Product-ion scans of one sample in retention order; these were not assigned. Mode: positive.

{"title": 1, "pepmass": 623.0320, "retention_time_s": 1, "msms": [[393.970, 18], [413.977, 13], [415.972, 13], [455.987, 17], [475.992, 20], [477.989, 34], [540.005, 99], [541.007, 11], [558.015, 31], [623.031, 100]]}

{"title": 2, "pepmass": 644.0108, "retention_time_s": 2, "msms": [[241.113, 7], [307.954, 6], [354.930, 5], [391.978, 6], [413.971, 8], [456.991, 6], [518.001, 10], [602.017, 27], [603.021, 6], [644.010, 100]]}

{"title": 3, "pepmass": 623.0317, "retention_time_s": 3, "msms": [[393.970, 16], [413.978, 11], [415.972, 12], [455.988, 13], [475.993, 19], [477.990, 32], [540.006, 87], [541.008, 12], [558.017, 28], [623.032, 100]]}

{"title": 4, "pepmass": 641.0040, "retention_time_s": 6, "msms": [[518.008, 19], [540.003, 17], [582.015, 41], [602.025, 100], [603.041, 35], [604.024, 16]]}

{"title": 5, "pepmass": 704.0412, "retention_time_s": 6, "msms": [[582.019, 7], [602.018, 19], [644.013, 100], [645.008, 23]]}

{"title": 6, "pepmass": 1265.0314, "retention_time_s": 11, "msms": [[211.133, 4], [622.029, 12], [644.013, 100], [645.015, 16], [872.568, 4], [1071.693, 4]]}

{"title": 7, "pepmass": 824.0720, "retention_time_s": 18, "msms": [[203.054, 100], [204.057, 8], [205.068, 6], [208.061, 5], [469.976, 4], [487.049, 5], [622.023, 14], [644.019, 19], [644.983, 4]]}

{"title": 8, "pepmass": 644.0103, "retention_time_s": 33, "msms": [[310.937, 5], [349.016, 5], [371.962, 5], [408.821, 5], [518.009, 7], [582.014, 8], [602.028, 20], [603.017, 7], [622.037, 5], [644.013, 100]]}

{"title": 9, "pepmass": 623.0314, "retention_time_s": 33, "msms": [[393.971, 18], [413.977, 13], [415.973, 12], [455.988, 17], [475.994, 21], [477.990, 39], [540.007, 96], [541.009, 12], [558.017, 33], [623.032, 100]]}

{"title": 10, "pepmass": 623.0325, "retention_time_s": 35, "msms": [[393.970, 18], [413.977, 12], [415.972, 12], [455.988, 16], [475.993, 20], [477.989, 34], [540.005, 92], [541.008, 10], [558.016, 26], [623.031, 100]]}

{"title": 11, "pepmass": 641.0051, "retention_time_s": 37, "msms": [[299.986, 9], [455.983, 9], [582.023, 21], [602.028, 100], [603.030, 10], [641.007, 11]]}

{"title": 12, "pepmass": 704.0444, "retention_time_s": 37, "msms": [[582.029, 6], [602.022, 24], [644.010, 100], [645.015, 16], [685.958, 5]]}

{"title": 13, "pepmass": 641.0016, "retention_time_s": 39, "msms": [[267.933, 14], [602.022, 100], [603.030, 16], [641.010, 18]]}

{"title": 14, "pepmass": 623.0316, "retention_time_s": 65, "msms": [[393.971, 19], [413.975, 14], [415.974, 11], [455.988, 17], [475.994, 20], [477.988, 36], [540.006, 97], [541.008, 12], [558.016, 30], [623.031, 100]]}

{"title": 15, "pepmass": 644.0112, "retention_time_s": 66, "msms": [[452.783, 7], [501.939, 6], [518.007, 6], [542.000, 6], [564.015, 5], [582.038, 8], [602.026, 38], [603.023, 7], [637.979, 6], [644.010, 100]]}

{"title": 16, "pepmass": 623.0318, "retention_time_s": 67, "msms": [[393.970, 17], [413.978, 11], [415.972, 11], [455.988, 19], [475.993, 20], [477.989, 34], [540.007, 94], [541.009, 12], [558.018, 31], [623.033, 100]]}

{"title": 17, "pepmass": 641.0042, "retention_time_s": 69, "msms": [[106.029, 18], [562.016, 26], [582.037, 14], [602.024, 100], [603.023, 25], [622.040, 17], [640.996, 15]]}

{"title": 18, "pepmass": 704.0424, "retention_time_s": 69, "msms": [[582.011, 4], [602.020, 20], [644.013, 100], [645.009, 14]]}

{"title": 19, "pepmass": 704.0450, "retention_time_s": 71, "msms": [[303.975, 5], [478.000, 6], [582.018, 6], [602.016, 25], [644.007, 100], [645.015, 25]]}

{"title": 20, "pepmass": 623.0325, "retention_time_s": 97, "msms": [[393.970, 18], [413.978, 14], [415.972, 11], [455.988, 17], [475.993, 18], [477.989, 33], [540.006, 91], [541.009, 11], [558.018, 31], [623.032, 100]]}

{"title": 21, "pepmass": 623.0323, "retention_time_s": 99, "msms": [[393.970, 19], [413.976, 13], [415.974, 12], [455.987, 18], [475.993, 20], [477.990, 34], [540.006, 92], [541.009, 11], [558.016, 30], [623.032, 100]]}

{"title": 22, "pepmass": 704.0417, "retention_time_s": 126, "msms": [[391.974, 5], [477.981, 5], [579.883, 5], [583.044, 5], [602.021, 17], [644.014, 100], [645.016, 8], [659.969, 5]]}

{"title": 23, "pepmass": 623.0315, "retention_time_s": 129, "msms": [[393.971, 18], [413.977, 14], [415.971, 11], [455.986, 18], [475.995, 18], [477.990, 32], [540.006, 96], [541.008, 10], [558.017, 31], [623.031, 100]]}

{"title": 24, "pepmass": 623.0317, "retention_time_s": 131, "msms": [[393.970, 19], [413.977, 10], [415.972, 13], [455.987, 17], [475.993, 20], [477.990, 37], [540.006, 100], [541.009, 13], [558.017, 34], [623.032, 100]]}

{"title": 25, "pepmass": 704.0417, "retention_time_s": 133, "msms": [[455.985, 5], [602.028, 21], [644.008, 100], [645.008, 10]]}

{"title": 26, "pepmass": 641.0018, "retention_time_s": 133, "msms": [[398.896, 16], [517.995, 15], [540.009, 17], [602.019, 100], [622.015, 20]]}

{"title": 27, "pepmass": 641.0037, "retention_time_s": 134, "msms": [[237.015, 11], [538.012, 11], [602.021, 100], [603.030, 16], [641.001, 18]]}

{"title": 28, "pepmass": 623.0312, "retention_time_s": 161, "msms": [[393.972, 16], [413.977, 11], [415.974, 12], [455.988, 17], [475.994, 20], [477.989, 29], [540.006, 84], [541.009, 10], [558.017, 28], [623.033, 100]]}

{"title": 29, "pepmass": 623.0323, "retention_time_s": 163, "msms": [[331.954, 11], [393.970, 18], [415.972, 12], [455.989, 18], [475.993, 17], [477.989, 34], [540.006, 90], [541.006, 12], [558.016, 28], [623.032, 100]]}

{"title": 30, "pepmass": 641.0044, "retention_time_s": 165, "msms": [[361.100, 13], [582.020, 33], [602.022, 100], [603.019, 24], [637.980, 13], [641.014, 40]]}

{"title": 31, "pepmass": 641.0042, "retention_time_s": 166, "msms": [[221.076, 8], [462.801, 9], [602.022, 100], [603.028, 18], [604.028, 14], [622.034, 8]]}

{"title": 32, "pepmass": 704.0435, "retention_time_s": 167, "msms": [[272.045, 6], [326.065, 6], [582.009, 7], [602.020, 20], [622.028, 9], [622.072, 6], [644.014, 100], [645.017, 13], [685.966, 5]]}

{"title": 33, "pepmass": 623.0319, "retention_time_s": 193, "msms": [[393.971, 19], [413.974, 14], [415.973, 12], [455.988, 17], [475.995, 18], [477.988, 34], [540.006, 97], [541.009, 10], [558.017, 31], [623.031, 100]]}

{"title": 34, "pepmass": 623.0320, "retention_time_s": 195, "msms": [[393.970, 19], [413.976, 11], [415.974, 12], [455.987, 18], [475.994, 19], [477.989, 34], [540.006, 90], [541.008, 12], [558.017, 31], [623.032, 100]]}

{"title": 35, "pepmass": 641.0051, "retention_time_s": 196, "msms": [[285.131, 14], [333.946, 12], [478.008, 13], [602.027, 100], [603.023, 19]]}

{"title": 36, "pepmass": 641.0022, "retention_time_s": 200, "msms": [[120.989, 12], [602.021, 100], [603.023, 22], [641.000, 22]]}

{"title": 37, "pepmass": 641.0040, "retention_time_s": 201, "msms": [[286.978, 8], [582.022, 19], [602.023, 100], [603.021, 27], [641.000, 18]]}

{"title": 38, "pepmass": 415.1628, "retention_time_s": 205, "msms": [[209.045, 3], [217.072, 3], [227.058, 14], [245.070, 52], [246.075, 7], [263.080, 100], [264.083, 5], [268.084, 4], [281.087, 7], [286.111, 3]]}

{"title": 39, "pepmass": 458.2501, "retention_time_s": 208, "msms": [[104.106, 12], [125.000, 7], [166.064, 4], [184.074, 100], [185.076, 4], [282.887, 3], [396.199, 4], [408.216, 5], [426.224, 27], [427.248, 6]]}

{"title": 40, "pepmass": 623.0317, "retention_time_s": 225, "msms": [[331.954, 12], [393.970, 21], [413.977, 15], [415.973, 13], [455.987, 18], [475.995, 23], [477.989, 40], [540.005, 95], [558.016, 31], [623.032, 100]]}

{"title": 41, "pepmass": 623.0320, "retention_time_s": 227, "msms": [[331.953, 11], [393.971, 21], [413.977, 14], [415.973, 13], [455.987, 19], [475.993, 22], [477.989, 38], [540.006, 99], [558.017, 32], [623.032, 100]]}

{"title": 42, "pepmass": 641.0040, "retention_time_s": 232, "msms": [[104.105, 17], [429.298, 17], [582.018, 17], [602.020, 100], [603.019, 17], [639.366, 20], [641.003, 23]]}

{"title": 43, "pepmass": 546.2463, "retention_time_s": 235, "msms": [[211.095, 7], [213.160, 7], [281.236, 7], [308.243, 9], [335.241, 13], [460.249, 8], [478.258, 38], [479.267, 7], [496.272, 7], [546.249, 100]]}

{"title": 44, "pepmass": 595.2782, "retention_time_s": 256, "msms": [[148.003, 14], [471.306, 48], [518.223, 9], [519.229, 9], [536.234, 11], [554.241, 88], [555.249, 24], [572.255, 100], [573.262, 42], [578.285, 11]]}

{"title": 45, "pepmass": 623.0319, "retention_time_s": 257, "msms": [[331.954, 11], [393.970, 23], [413.976, 15], [415.972, 12], [455.987, 20], [475.994, 20], [477.989, 40], [540.006, 100], [558.016, 33], [623.032, 97]]}

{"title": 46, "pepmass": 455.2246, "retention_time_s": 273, "msms": [[125.095, 5], [171.102, 4], [189.115, 4], [211.092, 25], [212.098, 4], [245.139, 7], [267.120, 41], [307.169, 4], [417.261, 4], [455.225, 100]]}

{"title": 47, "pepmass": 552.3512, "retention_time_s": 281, "msms": [[184.074, 8], [290.212, 29], [291.216, 13], [308.220, 10], [382.263, 10], [473.322, 12], [475.337, 18], [518.199, 25], [534.345, 7], [552.354, 100]]}

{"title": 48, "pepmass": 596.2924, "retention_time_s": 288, "msms": [[184.071, 1], [526.294, 3], [542.266, 2], [545.317, 1], [558.228, 1], [560.280, 3], [578.282, 11], [579.288, 3], [580.280, 1], [596.291, 100]]}

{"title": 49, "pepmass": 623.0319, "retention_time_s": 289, "msms": [[393.971, 23], [413.977, 13], [415.971, 13], [455.987, 17], [475.993, 21], [477.990, 42], [540.006, 99], [541.010, 11], [558.017, 34], [623.032, 100]]}

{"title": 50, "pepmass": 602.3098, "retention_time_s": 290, "msms": [[184.071, 5], [248.168, 3], [343.188, 3], [356.168, 3], [461.097, 3], [528.306, 4], [596.279, 4], [597.278, 3], [600.294, 10], [602.311, 100]]}

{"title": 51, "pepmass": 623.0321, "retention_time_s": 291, "msms": [[393.971, 24], [413.977, 13], [415.972, 13], [455.988, 19], [475.992, 22], [477.989, 40], [540.006, 100], [541.010, 14], [558.015, 33], [623.032, 100]]}

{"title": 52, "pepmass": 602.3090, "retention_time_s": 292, "msms": [[169.993, 8], [184.077, 5], [185.096, 4], [226.010, 8], [283.209, 4], [334.152, 4], [439.230, 5], [599.307, 5], [600.284, 12], [602.314, 100]]}

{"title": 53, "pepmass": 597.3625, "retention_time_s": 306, "msms": [[245.045, 3], [275.148, 3], [355.256, 4], [399.332, 4], [579.341, 11], [595.296, 4], [595.349, 3], [597.356, 100]]}

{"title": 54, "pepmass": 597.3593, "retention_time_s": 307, "msms": [[190.110, 5], [197.081, 6], [211.093, 9], [227.129, 7], [275.199, 7], [316.699, 7], [437.216, 8], [439.228, 12], [579.344, 9], [597.361, 100]]}

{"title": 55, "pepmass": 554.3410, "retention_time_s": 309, "msms": [[104.106, 10], [184.073, 100], [185.076, 8], [186.083, 4], [258.103, 4], [299.117, 5], [312.119, 10], [340.150, 4], [438.225, 8], [521.332, 5]]}

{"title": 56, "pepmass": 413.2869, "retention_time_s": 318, "msms": [[107.086, 5], [145.103, 6], [211.055, 7], [229.035, 5], [273.111, 6], [411.277, 8], [413.288, 100]]}

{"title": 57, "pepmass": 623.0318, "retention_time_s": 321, "msms": [[393.971, 25], [413.977, 14], [415.972, 15], [455.986, 22], [475.992, 22], [477.988, 40], [540.006, 100], [541.007, 14], [558.016, 32], [623.032, 94]]}

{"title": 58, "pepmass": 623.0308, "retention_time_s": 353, "msms": [[331.953, 12], [393.970, 19], [413.978, 15], [415.973, 13], [455.987, 21], [475.993, 20], [477.989, 38], [540.006, 100], [558.017, 29], [623.032, 100]]}

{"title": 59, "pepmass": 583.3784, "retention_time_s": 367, "msms": [[184.073, 24], [195.101, 7], [285.130, 8], [337.207, 7], [343.223, 11], [348.068, 6], [355.209, 6], [558.014, 10], [581.371, 27], [583.381, 100]]}

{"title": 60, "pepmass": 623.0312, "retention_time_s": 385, "msms": [[393.970, 24], [413.977, 14], [415.972, 12], [455.988, 17], [475.993, 24], [477.990, 37], [540.006, 100], [541.009, 12], [558.017, 32], [623.032, 98]]}

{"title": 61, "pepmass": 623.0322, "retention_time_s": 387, "msms": [[393.970, 21], [413.977, 14], [415.972, 15], [455.986, 19], [475.993, 22], [477.989, 41], [540.005, 99], [541.009, 14], [558.017, 37], [623.031, 100]]}

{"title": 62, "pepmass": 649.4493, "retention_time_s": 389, "msms": [[120.078, 2], [177.116, 2], [183.064, 2], [184.072, 44], [195.096, 2], [218.201, 2], [221.113, 2], [247.098, 2], [481.261, 2], [649.448, 100]]}

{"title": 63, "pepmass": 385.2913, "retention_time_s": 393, "msms": [[124.998, 6], [182.990, 6], [190.017, 5], [199.008, 6], [229.916, 7], [263.272, 7], [324.325, 7], [351.252, 5], [385.292, 100]]}

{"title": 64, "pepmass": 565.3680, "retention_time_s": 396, "msms": [[137.046, 7], [153.131, 8], [211.093, 7], [284.944, 5], [321.237, 9], [547.365, 31], [548.359, 9], [562.409, 10], [563.358, 14], [565.370, 100]]}

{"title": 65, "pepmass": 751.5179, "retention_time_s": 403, "msms": [[115.079, 2], [135.111, 2], [173.118, 3], [184.073, 25], [227.129, 2], [286.179, 2], [455.309, 2], [548.361, 1], [736.464, 1], [751.514, 100]]}

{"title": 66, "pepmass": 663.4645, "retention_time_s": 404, "msms": [[133.088, 1], [184.073, 12], [311.292, 1], [622.040, 1], [663.465, 100]]}

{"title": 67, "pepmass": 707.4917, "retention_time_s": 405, "msms": [[134.088, 1], [184.072, 21], [185.076, 4], [186.078, 1], [189.113, 1], [224.213, 1], [567.383, 1], [622.059, 1], [705.440, 1], [707.492, 100]]}

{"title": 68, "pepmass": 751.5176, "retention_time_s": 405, "msms": [[151.116, 6], [184.073, 24], [199.102, 5], [228.130, 7], [269.138, 7], [339.237, 7], [399.782, 5], [540.043, 6], [729.928, 5], [751.519, 100]]}

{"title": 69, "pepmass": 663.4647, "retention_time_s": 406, "msms": [[124.087, 1], [126.024, 1], [152.085, 1], [165.092, 1], [184.072, 14], [185.080, 2], [327.138, 1], [443.251, 1], [661.417, 1], [663.466, 100]]}

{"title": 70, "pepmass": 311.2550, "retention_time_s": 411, "msms": [[229.216, 3], [230.141, 3], [250.184, 3], [303.181, 3], [309.326, 10], [311.256, 100]]}

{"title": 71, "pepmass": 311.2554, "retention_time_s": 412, "msms": [[134.965, 3], [230.144, 3], [303.186, 7], [311.255, 100]]}

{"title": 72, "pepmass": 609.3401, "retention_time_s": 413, "msms": [[121.098, 2], [125.003, 4], [177.131, 2], [180.112, 2], [184.076, 4], [215.109, 3], [317.167, 2], [395.226, 2], [452.204, 2], [609.337, 100]]}

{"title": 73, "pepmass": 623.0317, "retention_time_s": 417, "msms": [[393.971, 23], [413.977, 14], [415.974, 13], [455.988, 19], [475.993, 19], [477.989, 38], [540.005, 100], [541.011, 12], [558.015, 31], [623.031, 94]]}

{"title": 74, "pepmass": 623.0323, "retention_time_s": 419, "msms": [[393.971, 22], [413.976, 14], [415.972, 14], [455.986, 18], [475.994, 22], [477.990, 38], [540.005, 94], [541.011, 12], [558.017, 31], [623.033, 100]]}

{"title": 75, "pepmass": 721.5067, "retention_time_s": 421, "msms": [[161.133, 1], [184.074, 19], [246.118, 1], [246.159, 2], [283.166, 1], [335.196, 2], [355.191, 2], [423.199, 2], [719.453, 2], [721.507, 100]]}

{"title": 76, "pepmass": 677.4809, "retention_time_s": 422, "msms": [[133.081, 1], [140.981, 1], [177.112, 1], [184.074, 17], [185.077, 2], [221.111, 1], [227.132, 1], [249.180, 1], [385.235, 1], [677.479, 100]]}

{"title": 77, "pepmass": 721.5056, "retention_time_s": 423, "msms": [[146.978, 6], [184.072, 49], [535.398, 14], [536.399, 12], [542.481, 9], [659.383, 12], [660.380, 5], [666.477, 7], [719.474, 7], [721.506, 100]]}

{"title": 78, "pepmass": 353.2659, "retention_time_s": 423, "msms": [[98.985, 5], [105.072, 5], [124.995, 8], [131.055, 5], [145.109, 5], [184.073, 100], [235.137, 5], [264.268, 38], [265.276, 5], [353.268, 20]]}

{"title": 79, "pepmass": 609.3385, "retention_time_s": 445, "msms": [[107.089, 4], [139.080, 4], [155.099, 4], [184.071, 17], [185.130, 4], [202.037, 5], [227.134, 9], [229.143, 5], [301.229, 4], [609.339, 100]]}

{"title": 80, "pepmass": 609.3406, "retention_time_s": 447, "msms": [[184.067, 4], [311.167, 3], [327.161, 4], [329.174, 7], [330.177, 5], [347.185, 18], [365.201, 8], [607.328, 3], [607.392, 3], [609.340, 100]]}

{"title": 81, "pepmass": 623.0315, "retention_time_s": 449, "msms": [[393.972, 22], [413.976, 15], [415.972, 14], [455.986, 18], [475.993, 25], [477.990, 35], [540.007, 93], [541.008, 12], [558.015, 35], [623.031, 100]]}

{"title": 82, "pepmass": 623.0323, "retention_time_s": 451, "msms": [[331.953, 12], [393.970, 21], [413.977, 12], [415.973, 14], [455.988, 18], [475.993, 22], [477.990, 42], [540.006, 100], [558.016, 35], [623.033, 87]]}

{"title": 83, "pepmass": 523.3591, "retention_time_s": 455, "msms": [[209.075, 6], [210.081, 3], [211.094, 41], [212.096, 7], [267.121, 7], [313.273, 30], [314.278, 4], [335.264, 6], [521.347, 12], [523.359, 100]]}

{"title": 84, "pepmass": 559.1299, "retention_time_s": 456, "msms": [[223.062, 11], [224.064, 9], [225.046, 9], [227.040, 13], [227.126, 7], [300.063, 11], [301.064, 20], [302.055, 7], [357.064, 14], [559.129, 100]]}

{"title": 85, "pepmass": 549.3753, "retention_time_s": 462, "msms": [[209.070, 6], [211.095, 19], [239.086, 7], [246.138, 7], [267.118, 9], [339.283, 15], [493.988, 5], [546.478, 6], [547.353, 7], [549.375, 100]]}

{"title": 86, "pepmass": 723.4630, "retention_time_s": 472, "msms": [[125.095, 18], [184.075, 100], [185.076, 13], [227.126, 23], [313.271, 10], [467.211, 9], [542.495, 21], [666.494, 18], [721.444, 10], [723.462, 51]]}

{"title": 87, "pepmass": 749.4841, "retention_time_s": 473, "msms": [[107.051, 4], [153.092, 6], [184.072, 100], [211.097, 8], [227.127, 11], [271.141, 4], [491.280, 4], [505.342, 6], [747.500, 8], [749.493, 26]]}

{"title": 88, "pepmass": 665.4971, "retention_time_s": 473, "msms": [[311.285, 3], [353.229, 17], [354.235, 7], [409.259, 5], [410.254, 4], [491.340, 3], [507.358, 3], [629.360, 3], [663.472, 4], [665.493, 100]]}

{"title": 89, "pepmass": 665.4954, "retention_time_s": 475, "msms": [[139.075, 2], [217.111, 4], [311.294, 4], [313.276, 3], [353.230, 4], [354.232, 4], [409.261, 11], [410.270, 4], [663.478, 7], [665.497, 100]]}

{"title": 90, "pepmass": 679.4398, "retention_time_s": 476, "msms": [[184.075, 5], [197.079, 7], [211.094, 6], [423.199, 14], [424.200, 4], [491.334, 10], [492.343, 5], [505.351, 12], [506.350, 4], [679.439, 100]]}

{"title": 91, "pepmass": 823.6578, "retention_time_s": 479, "msms": [[184.073, 49], [185.078, 7], [305.980, 8], [372.964, 6], [423.325, 100], [424.333, 15], [441.331, 27], [442.342, 6], [443.333, 5], [464.348, 6]]}

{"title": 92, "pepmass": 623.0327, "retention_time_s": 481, "msms": [[393.972, 23], [413.975, 13], [415.974, 11], [455.989, 20], [475.994, 19], [477.990, 41], [540.007, 100], [541.013, 10], [558.016, 32], [623.033, 95]]}

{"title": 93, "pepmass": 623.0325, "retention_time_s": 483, "msms": [[331.954, 11], [393.971, 23], [413.977, 13], [415.973, 12], [455.988, 20], [475.994, 22], [477.988, 36], [540.006, 96], [558.018, 33], [623.033, 100]]}

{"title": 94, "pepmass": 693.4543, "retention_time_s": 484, "msms": [[184.074, 8], [189.116, 9], [211.095, 10], [227.128, 12], [437.215, 15], [505.350, 23], [506.351, 7], [573.374, 5], [691.494, 8], [693.455, 100]]}

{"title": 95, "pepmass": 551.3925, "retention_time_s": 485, "msms": [[107.084, 1], [125.097, 1], [211.097, 5], [245.139, 1], [267.120, 3], [331.307, 1], [341.306, 2], [482.280, 1], [549.376, 7], [551.392, 100]]}

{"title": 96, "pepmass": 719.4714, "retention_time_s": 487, "msms": [[159.120, 5], [184.075, 20], [211.094, 12], [228.131, 7], [437.215, 14], [531.364, 18], [551.384, 6], [576.509, 5], [717.459, 11], [719.470, 100]]}

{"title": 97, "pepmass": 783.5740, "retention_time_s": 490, "msms": [[98.984, 2], [184.073, 100], [185.076, 4], [189.111, 2], [301.141, 3], [393.298, 42], [394.300, 11], [413.265, 23], [414.270, 4]]}

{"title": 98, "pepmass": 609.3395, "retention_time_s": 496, "msms": [[121.103, 4], [203.134, 3], [207.208, 3], [335.261, 4], [337.268, 6], [575.408, 4], [607.406, 5], [609.341, 100]]}

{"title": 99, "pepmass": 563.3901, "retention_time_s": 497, "msms": [[109.098, 5], [139.001, 5], [225.110, 20], [281.143, 5], [282.284, 13], [299.310, 7], [310.314, 20], [339.287, 5], [447.185, 4], [563.392, 100]]}

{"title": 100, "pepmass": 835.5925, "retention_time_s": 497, "msms": [[184.074, 100], [293.213, 5], [353.233, 6], [523.359, 5], [579.350, 15], [580.356, 4], [647.489, 4], [648.494, 8], [833.544, 5], [835.595, 93]]}

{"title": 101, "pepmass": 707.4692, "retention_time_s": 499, "msms": [[184.073, 100], [185.076, 19], [211.091, 5], [227.129, 15], [423.197, 8], [453.250, 7], [519.369, 7], [533.383, 10], [705.512, 9], [707.470, 68]]}

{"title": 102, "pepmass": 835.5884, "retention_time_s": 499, "msms": [[184.074, 100], [189.111, 5], [353.228, 7], [441.306, 5], [505.348, 11], [579.354, 6], [647.491, 7], [833.523, 7], [833.582, 18], [835.592, 81]]}

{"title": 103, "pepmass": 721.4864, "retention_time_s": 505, "msms": [[184.075, 8], [189.114, 4], [211.093, 13], [227.127, 3], [249.113, 3], [437.212, 14], [533.378, 19], [534.383, 6], [719.476, 4], [721.487, 100]]}

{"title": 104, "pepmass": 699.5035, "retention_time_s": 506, "msms": [[125.095, 27], [171.101, 14], [184.073, 61], [189.113, 58], [227.129, 100], [228.133, 18], [397.223, 35], [415.234, 29], [511.401, 31], [681.490, 17]]}

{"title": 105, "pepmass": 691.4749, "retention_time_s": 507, "msms": [[184.071, 20], [189.109, 9], [209.113, 17], [210.123, 11], [317.211, 9], [435.232, 17], [436.242, 12], [503.370, 18], [689.492, 27], [691.475, 100]]}

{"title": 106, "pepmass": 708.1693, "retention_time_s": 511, "msms": [[184.073, 23], [223.066, 8], [299.062, 8], [301.057, 8], [356.069, 8], [357.067, 13], [358.066, 8], [451.231, 16], [505.348, 12], [708.169, 100]]}

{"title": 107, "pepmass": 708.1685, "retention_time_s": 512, "msms": [[184.073, 70], [185.077, 17], [225.112, 35], [301.059, 14], [357.070, 15], [451.230, 47], [452.238, 17], [505.349, 47], [519.363, 44], [708.172, 100]]}

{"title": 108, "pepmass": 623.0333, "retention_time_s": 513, "msms": [[331.954, 12], [393.970, 21], [413.978, 13], [415.972, 12], [455.988, 18], [475.995, 23], [477.989, 36], [540.007, 97], [558.018, 31], [623.033, 100]]}

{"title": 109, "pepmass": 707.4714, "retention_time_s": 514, "msms": [[149.092, 6], [184.074, 100], [185.076, 9], [225.107, 8], [227.128, 6], [429.251, 6], [451.235, 7], [519.360, 9], [705.506, 9], [707.465, 46]]}

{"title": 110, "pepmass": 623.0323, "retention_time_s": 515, "msms": [[393.970, 21], [413.977, 12], [415.973, 12], [455.986, 18], [475.993, 22], [477.990, 39], [540.006, 98], [541.009, 12], [558.017, 35], [623.032, 100]]}

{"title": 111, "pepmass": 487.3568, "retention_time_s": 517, "msms": [[259.113, 11], [277.122, 100], [278.127, 17], [319.169, 26], [320.174, 5], [333.181, 2], [375.229, 3], [487.360, 4]]}

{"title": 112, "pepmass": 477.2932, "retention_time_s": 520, "msms": [[147.118, 7], [253.043, 100], [254.045, 22], [271.051, 14], [309.105, 61], [310.114, 11], [339.174, 7], [365.169, 24], [366.169, 8], [415.364, 6]]}

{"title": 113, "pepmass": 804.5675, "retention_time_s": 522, "msms": [[117.090, 7], [175.131, 13], [184.074, 100], [227.123, 8], [277.205, 8], [507.366, 6], [704.490, 6], [787.594, 6], [801.540, 7], [804.575, 17]]}

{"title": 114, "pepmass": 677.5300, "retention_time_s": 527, "msms": [[155.143, 6], [156.066, 6], [184.073, 7], [282.327, 6], [339.245, 14], [395.274, 6], [674.479, 7], [675.456, 15], [675.507, 16], [677.532, 100]]}

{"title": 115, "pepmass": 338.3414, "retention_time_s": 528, "msms": [[95.090, 53], [97.066, 100], [97.100, 76], [100.077, 51], [111.118, 69], [121.102, 62], [125.097, 57], [135.116, 95], [149.134, 82], [163.146, 56]]}

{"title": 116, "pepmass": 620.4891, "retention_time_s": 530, "msms": [[331.953, 10], [393.971, 21], [413.976, 13], [415.973, 12], [455.988, 18], [475.994, 24], [477.989, 38], [540.006, 100], [541.009, 9], [558.016, 36]]}

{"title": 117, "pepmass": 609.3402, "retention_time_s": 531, "msms": [[171.016, 5], [189.110, 4], [222.027, 4], [256.256, 4], [310.315, 5], [345.074, 5], [437.215, 5], [499.247, 6], [607.458, 50], [609.340, 100]]}

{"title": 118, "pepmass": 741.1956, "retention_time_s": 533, "msms": [[167.055, 40], [225.043, 21], [239.095, 31], [281.051, 10], [299.062, 100], [300.061, 27], [344.978, 12], [355.069, 14], [359.029, 51], [415.032, 19]]}

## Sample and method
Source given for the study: Chordata
Acquired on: maXis
Animal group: birds
Health: no disease reported
Method: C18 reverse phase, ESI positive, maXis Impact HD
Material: feces (bile acid extract)
Extract: methanol (100%)
Project: TEST Bile Acids
Accession: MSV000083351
